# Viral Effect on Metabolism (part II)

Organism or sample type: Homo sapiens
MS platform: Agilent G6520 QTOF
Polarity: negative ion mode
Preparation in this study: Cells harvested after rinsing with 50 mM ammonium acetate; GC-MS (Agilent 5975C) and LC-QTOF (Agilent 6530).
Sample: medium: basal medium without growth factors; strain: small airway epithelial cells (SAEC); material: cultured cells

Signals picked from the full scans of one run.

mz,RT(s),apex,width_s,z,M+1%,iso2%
419.237,225,8.0e2,19,-,-,-
327.012,227,1.3e3,17,-,-,-
269.042,227,9.5e2,9,-,-,-
116.998,227,8.8e2,9,-,-,-
630.957,227,8.5e2,56,-,-,-
345.088,228,1.4e3,178,-,-,-
347.011,228,1.1e3,80,-,-,-
289.075,228,9.4e2,15,-,-,-
291.098,229,9.4e2,5,-,-,-
156.951,232,1.0e3,27,-,-,-
286.911,232,9.6e2,53,-,-,-
316.063,234,8.4e2,6,-,-,-
234.998,235,1.2e3,15,-,-,-
171.102,235,1.2e3,14,-,-,-
186.974,235,9.8e2,71,-,-,-
234.048,236,1.1e3,46,-,-,-
307.014,236,1.1e3,17,-,-,-
258.921,236,1.0e3,41,-,-,-
419.243,236,7.8e2,16,-,-,-
416.268,236,7.5e2,18,-,-,-
194.986,238,1.4e3,75,-,-,-
212.073,239,8.8e2,66,-,-,-
341.029,239,8.2e2,7,-,-,-
286.046,239,8.2e2,113,-,-,-
183.007,240,1.3e3,30,-,-,-
263.104,240,8.1e2,12,-,-,-
205.159,241,9.5e2,28,-,-,-
289.071,241,9.1e2,5,-,-,-
194.057,242,1.2e3,107,-,-,-
334.144,242,9.8e2,74,-,-,-
212.076,242,7.4e2,9,-,-,-
351.094,243,1.3e3,20,-,-,-
347.014,243,9.5e2,12,-,-,-
432.262,243,9.2e2,50,-,-,-
116.999,243,7.5e2,11,-,-,-
276.052,243,7.5e2,8,-,-,-
263.046,244,1.5e3,12,-,-,-
210.924,244,1.3e3,22,-,-,-
351.098,244,1.2e3,10,-,-,-
419.237,244,9.0e2,9,-,-,-
176.983,245,1.4e3,94,-,-,-
339.205,245,8.4e2,11,-,-,-
250.034,246,8.8e2,9,-,-,-
361.189,246,7.6e2,26,-,-,-
984.989,248,7.5e2,16,-,-,-
188.942,251,1.0e3,9,-,-,-
271.017,251,9.8e2,8,-,-,-
344.986,252,1.0e3,11,-,-,-
318.147,252,7.6e2,64,-,-,-
269.044,254,1.2e3,34,-,-,-
174.957,254,1.1e3,64,-,-,-
316.062,254,9.2e2,44,-,-,-
419.241,254,8.4e2,11,-,-,-
352.858,254,7.9e2,21,-,-,-
297.245,255,1.1e3,32,-,-,-
267.232,255,7.4e2,34,-,-,-
265.027,256,1.2e3,9,-,-,-
116.996,256,7.5e2,9,-,-,-
262.073,257,1.3e3,49,-,-,-
287.101,257,1.1e3,50,-,-,-
344.982,258,1.6e3,25,-,-,-
116.072,258,1.6e3,64,-,-,-
339.197,258,9.8e2,13,-,-,-
152.035,258,8.3e2,46,-,-,-
265.148,259,1.4e3,54,-,-,-
212.074,259,7.9e2,21,-,-,-
119.976,260,8.9e2,31,-,-,-
202.054,261,1.5e3,84,-,-,-
315.246,261,9.0e2,6,-,-,-
944.939,261,8.5e2,210,-,-,-
257.045,262,1.0e3,32,-,-,-
447.133,262,8.0e2,16,-,-,-
433.290,263,1.1e3,17,-,-,-
244.985,264,1.0e3,116,-,-,-
416.267,264,7.8e2,25,-,-,-
407.276,264,7.7e2,43,-,-,-
319.148,265,8.1e2,48,-,-,-
448.260,265,8.1e2,17,-,-,-
530.968,265,7.8e2,7,-,-,-
269.046,267,1.1e3,4,-,-,-
235.045,267,9.2e2,10,-,-,-
581.367,267,7.8e2,94,-,-,-
135.971,268,1.6e3,179,-,-,-
269.247,268,1.3e3,145,-,-,-
265.027,268,1.3e3,4,-,-,-
352.035,268,7.8e2,50,-,-,-
461.292,269,1.0e3,10,-,-,-
194.933,270,1.6e3,19,-,-,-
250.145,271,7.6e2,32,-,-,-
311.168,272,1.4e3,25,-,-,-
213.184,272,1.2e3,23,-,-,-
289.077,272,9.5e2,20,-,-,-
249.973,272,8.2e2,30,-,-,-
250.030,272,7.6e2,6,-,-,-
265.025,273,1.1e3,8,-,-,-
294.982,273,8.0e2,47,-,-,-
210.922,274,1.1e3,37,-,-,-
116.999,274,1.0e3,30,-,-,-
212.071,274,8.6e2,9,-,-,-
220.064,275,1.2e3,56,-,-,-
388.815,275,1.1e3,126,-,-,-
234.046,276,1.2e3,22,-,-,-
186.977,276,9.7e2,10,-,-,-
419.237,277,8.4e2,26,-,-,-
305.024,277,8.4e2,18,-,-,-
156.952,278,1.3e3,39,-,-,-
269.042,278,1.2e3,28,-,-,-
271.010,278,9.4e2,9,-,-,-
285.263,278,7.6e2,11,-,-,-
145.032,279,8.3e2,22,-,-,-
414.253,279,7.5e2,35,-,-,-
213.186,280,1.3e3,17,-,-,-
325.184,281,1.5e3,107,-,-,-
263.103,281,8.4e2,14,-,-,-
183.007,282,1.4e3,124,-,-,-
419.243,282,8.6e2,9,-,-,-
144.992,282,8.5e2,13,-,-,-
192.903,282,8.5e2,20,-,-,-
302.222,283,8.9e2,8,-,-,-
291.100,284,9.6e2,9,-,-,-
286.911,284,9.3e2,28,-,-,-
334.140,284,8.1e2,13,-,-,-
530.964,285,1.1e3,183,-,-,-
341.029,285,8.7e2,13,-,-,-
265.027,286,1.3e3,51,-,-,-
447.271,286,1.2e3,120,-,-,-
125.008,286,1.1e3,18,-,-,-
327.010,286,1.0e3,10,1,30,-
307.012,287,1.2e3,20,-,-,-
291.103,287,1.0e3,9,-,-,-
200.172,288,1.2e3,17,-,-,-
257.044,288,1.0e3,13,-,-,-
318.147,290,9.3e2,37,-,-,-
257.236,290,7.9e2,8,-,-,-
365.109,291,1.0e3,103,-,-,-
249.975,291,9.1e2,22,-,-,-
237.088,291,8.3e2,19,-,-,-
285.261,291,7.9e2,10,-,-,-
257.048,292,1.2e3,7,-,-,-
258.921,292,1.1e3,71,-,-,-
205.159,292,9.6e2,84,-,-,-
315.254,292,7.9e2,15,-,-,-
176.930,293,8.0e2,7,-,-,-
210.921,294,1.3e3,5,-,-,-
287.097,294,9.2e2,17,-,-,-
125.007,294,8.4e2,22,-,-,-
251.128,295,1.2e3,14,-,-,-
391.085,295,8.8e2,33,-,-,-
250.035,295,8.4e2,9,-,-,-
414.249,295,7.8e2,10,-,-,-
261.126,295,7.4e2,13,-,-,-
285.183,296,1.5e3,7,-,-,-
285.266,296,8.3e2,17,-,-,-
312.988,297,8.5e2,30,-,-,-
311.171,298,1.3e3,17,-,-,-
212.073,298,9.7e2,34,-,-,-
215.036,301,1.5e3,8,-,-,-
210.923,301,1.3e3,29,-,-,-
165.021,301,1.2e3,56,-,-,-
341.026,301,1.0e3,46,-,-,-
286.909,301,8.9e2,18,-,-,-
414.257,301,8.8e2,7,-,-,-
132.011,301,7.9e2,22,-,-,-
580.963,302,8.7e2,170,-,-,-
186.976,302,8.6e2,10,-,-,-
334.142,302,8.6e2,13,-,-,-
234.047,303,1.0e3,11,-,-,-
292.987,303,8.6e2,27,-,-,-
339.204,303,7.9e2,14,-,-,-
248.051,304,1.6e3,34,-,-,-
204.913,304,1.3e3,161,-,-,-
416.266,305,8.9e2,54,-,-,-
194.936,306,1.6e3,9,-,-,-
269.044,307,1.3e3,38,-,-,-
286.046,307,9.0e2,14,-,-,-
294.982,307,7.4e2,29,-,-,-
185.154,308,1.3e3,41,-,-,-
433.291,308,1.2e3,72,-,-,-
291.100,308,1.2e3,51,-,-,-
581.367,309,8.5e2,73,-,-,-
305.025,310,1.0e3,17,-,-,-
116.997,310,9.8e2,25,-,-,-
116.072,311,1.6e3,190,-,-,-
202.056,312,1.3e3,8,-,-,-
407.274,312,9.6e2,16,-,-,-
351.094,313,1.1e3,106,-,-,-
386.819,313,9.9e2,25,-,-,-
194.931,314,1.2e3,6,-,-,-
262.073,314,1.0e3,14,-,-,-
414.251,314,8.0e2,17,-,-,-
132.996,315,1.2e3,247,-,-,-
289.118,315,7.9e2,19,-,-,-
289.076,318,9.6e2,23,-,-,-
352.036,318,8.5e2,62,-,-,-
186.973,318,8.4e2,11,-,-,-
202.053,319,1.4e3,21,-,-,-
365.110,319,9.3e2,38,-,-,-
285.266,319,8.1e2,33,-,-,-
119.976,320,1.2e3,16,-,-,-
235.000,320,1.2e3,24,-,-,-
313.180,321,1.4e3,12,-,-,-
397.135,321,7.5e2,19,-,-,-
254.138,321,7.4e2,36,-,-,-
234.048,322,1.5e3,138,-,-,-
248.054,323,1.4e3,13,-,-,-
262.074,323,1.2e3,17,-,-,-
341.027,323,8.9e2,17,-,-,-
263.100,323,7.7e2,15,-,-,-
606.002,324,8.0e2,9,-,-,-
251.091,324,8.0e2,13,-,-,-
354.850,325,1.0e3,16,-,-,-
196.993,325,8.9e2,14,-,-,-
292.985,326,7.7e2,24,-,-,-
172.141,327,7.6e2,29,-,-,-
156.952,328,9.9e2,28,-,-,-
287.101,328,9.7e2,55,-,-,-
114.926,328,8.9e2,13,-,-,-
249.971,328,8.1e2,9,-,-,-
286.914,329,8.3e2,34,-,-,-
195.046,329,8.1e2,19,-,-,-
334.142,329,8.0e2,22,-,-,-
307.015,331,1.2e3,41,-,-,-
607.383,331,9.7e2,61,1,46,-
185.154,331,8.8e2,41,-,-,-
325.185,332,1.2e3,23,-,-,-
138.019,334,1.2e3,20,-,-,-
212.075,334,7.5e2,18,-,-,-
258.921,335,1.2e3,99,-,-,-
194.055,335,9.2e2,9,-,-,-
94.981,335,8.0e2,63,-,-,-
220.063,336,9.8e2,8,-,-,-
291.097,336,9.8e2,10,-,-,-
386.816,336,8.6e2,33,-,-,-
194.934,338,1.6e3,25,-,-,-
119.135,338,1.3e3,50,-,-,-
176.983,339,1.3e3,22,-,-,-
341.027,339,1.0e3,47,-,-,-
116.999,339,7.6e2,11,-,-,-
212.072,340,9.4e2,40,-,-,-
315.254,341,9.2e2,38,-,-,-
210.924,342,1.0e3,14,-,-,-
285.267,342,8.0e2,13,-,-,-
344.983,343,1.3e3,65,-,-,-
327.015,344,1.2e3,49,-,-,-
251.005,344,7.9e2,12,-,-,-
269.042,346,1.3e3,22,-,-,-
407.276,346,7.5e2,32,-,-,-
117.000,347,8.8e2,6,-,-,-
414.254,347,8.4e2,29,-,-,-
223.019,347,7.4e2,11,-,-,-
644.961,348,1.2e3,9,-,-,-
1015.988,348,1.1e3,7,-,-,-
305.025,348,9.3e2,8,-,-,-
289.075,348,9.1e2,17,-,-,-
192.903,349,9.1e2,14,-,-,-
327.013,350,1.2e3,36,-,-,-
334.145,350,8.5e2,18,-,-,-
276.049,350,8.4e2,92,-,-,-
194.936,351,1.3e3,6,-,-,-
248.049,352,1.6e3,29,-,-,-
210.926,352,1.3e3,8,-,-,-
268.153,352,8.3e2,8,-,-,-
447.267,352,8.1e2,14,-,-,-
344.987,353,1.1e3,6,-,-,-
158.126,353,1.0e3,20,-,-,-
194.984,353,1.0e3,8,-,-,-
286.911,353,1.0e3,43,-,-,-
257.240,353,9.4e2,43,-,-,-
271.010,354,1.1e3,28,-,-,-
233.152,354,7.5e2,27,-,-,-
174.956,355,1.2e3,85,-,-,-
257.153,355,9.0e2,10,-,-,-
316.061,355,8.2e2,11,-,-,-
250.034,356,9.3e2,20,-,-,-
432.260,356,8.2e2,49,-,-,-
239.095,356,8.0e2,10,-,-,-
155.946,357,9.6e2,40,-,-,-
433.294,358,1.1e3,11,-,-,-
127.002,358,7.8e2,21,-,-,-
365.265,359,1.3e3,73,-,-,-
265.030,359,9.3e2,9,-,-,-
316.063,359,7.8e2,28,-,-,-
262.074,360,1.2e3,38,-,-,-
194.059,360,8.7e2,21,-,-,-
448.262,360,8.6e2,95,-,-,-
294.983,360,7.6e2,20,-,-,-
257.046,361,1.3e3,70,-,-,-
341.022,361,9.6e2,12,-,-,-
867.001,361,9.5e2,85,-,-,-
607.382,361,8.5e2,24,-,-,-
194.986,363,1.5e3,89,-,-,-
351.096,363,9.8e2,8,-,-,-
110.975,363,9.3e2,11,-,-,-
334.141,364,1.0e3,35,-,-,-
110.977,364,9.7e2,9,-,-,-
126.904,364,9.0e2,13,-,-,-
307.019,365,1.3e3,16,-,-,-
204.913,365,1.1e3,47,-,-,-
293.176,365,9.1e2,8,-,-,-
112.985,365,8.9e2,34,-,-,-
414.249,365,8.1e2,20,-,-,-
234.999,366,9.2e2,47,-,-,-
419.241,366,8.2e2,8,-,-,-
249.975,366,7.8e2,40,-,-,-
351.093,367,1.2e3,14,-,-,-
116.999,367,1.0e3,9,-,-,-
250.036,367,8.0e2,9,-,-,-
315.250,368,8.6e2,14,-,-,-
339.198,368,8.5e2,60,-,-,-
236.171,368,8.3e2,8,-,-,-
156.951,369,9.5e2,17,-,-,-
144.110,369,9.3e2,13,-,-,-
276.045,369,8.6e2,9,-,-,-
607.375,369,8.2e2,10,-,-,-
419.233,369,7.5e2,10,-,-,-
138.984,370,7.9e2,10,-,-,-
186.974,371,9.6e2,55,-,-,-
365.106,371,9.3e2,18,-,-,-
286.045,371,8.0e2,32,-,-,-
144.992,373,8.9e2,59,-,-,-
254.137,374,7.5e2,19,-,-,-
275.106,375,1.6e3,51,-,-,-
269.044,375,1.3e3,27,-,-,-
257.043,376,9.2e2,5,-,-,-
344.983,377,1.5e3,44,-,-,-
984.995,378,1.1e3,92,-,-,-
293.179,378,1.1e3,24,-,-,-
186.975,378,9.5e2,46,-,-,-
265.147,379,1.6e3,39,-,-,-
134.973,379,1.2e3,108,-,-,-
244.990,379,1.0e3,6,-,-,-
165.021,379,1.0e3,8,-,-,-
205.160,379,8.7e2,20,-,-,-
691.975,379,8.0e2,127,-,-,-
347.012,380,1.1e3,61,-,-,-
291.102,380,1.1e3,26,-,-,-
388.814,380,1.0e3,104,-,-,-
311.168,381,1.5e3,135,-,-,-
433.291,381,1.3e3,37,-,-,-
315.250,381,9.0e2,22,-,-,-
235.001,381,8.7e2,11,-,-,-
325.185,382,1.4e3,11,-,-,-
183.008,382,1.0e3,16,-,-,-
137.026,384,1.2e3,14,-,-,-
217.003,384,7.7e2,34,-,-,-
265.025,386,1.1e3,36,-,-,-
287.098,386,9.6e2,6,-,-,-
372.109,387,1.4e3,21,-,-,-
419.238,387,7.7e2,29,-,-,-
366.053,388,1.4e3,18,-,-,-
183.007,388,1.2e3,57,-,-,-
414.253,388,8.0e2,15,-,-,-
146.966,390,1.5e3,7,-,-,-
352.038,391,1.6e3,23,-,-,-
289.074,391,8.7e2,5,-,-,-
365.113,391,7.4e2,9,-,-,-
244.986,392,9.4e2,51,-,-,-
301.070,393,1.0e3,23,-,-,-
119.135,394,1.3e3,13,-,-,-
248.062,394,8.5e2,14,-,-,-
287.098,395,9.8e2,5,-,-,-
116.995,395,7.9e2,33,-,-,-
461.296,396,9.1e2,25,-,-,-
275.103,397,1.5e3,8,-,-,-
352.855,397,1.1e3,141,-,-,-
416.266,397,1.0e3,85,-,-,-
351.097,398,8.8e2,24,-,-,-
339.197,399,9.0e2,22,-,-,-
432.264,399,7.4e2,22,-,-,-
220.065,400,1.2e3,87,-,-,-
213.185,401,9.4e2,87,-,-,-
194.984,402,1.2e3,14,-,-,-
156.952,402,1.1e3,34,-,-,-
325.184,403,1.6e3,126,-,-,-
261.060,403,1.2e3,6,-,-,-
165.022,403,1.1e3,20,-,-,-
351.091,403,1.1e3,19,-,-,-
984.998,403,9.9e2,84,-,-,-
305.026,403,8.5e2,18,-,-,-
269.042,404,1.5e3,28,-,-,-
125.008,404,1.4e3,31,-,-,-
194.056,404,1.1e3,40,-,-,-
297.150,404,7.6e2,40,-,-,-
279.232,405,8.5e2,35,-,-,-
261.057,406,1.3e3,11,-,-,-
347.015,407,9.2e2,13,-,-,-
307.011,408,9.6e2,16,-,-,-
312.987,408,8.0e2,29,-,-,-
419.243,408,7.8e2,10,-,-,-
262.070,409,1.2e3,7,-,-,-
234.051,409,9.5e2,10,-,-,-
365.108,409,8.5e2,33,-,-,-
286.911,409,8.0e2,17,-,-,-
908.060,410,8.0e2,7,-,-,-
202.054,411,1.5e3,151,-,-,-
249.975,413,7.7e2,66,-,-,-
352.034,414,8.0e2,13,-,-,-
261.060,415,1.3e3,7,-,-,-
265.029,415,1.0e3,13,-,-,-
262.075,416,1.0e3,8,-,-,-
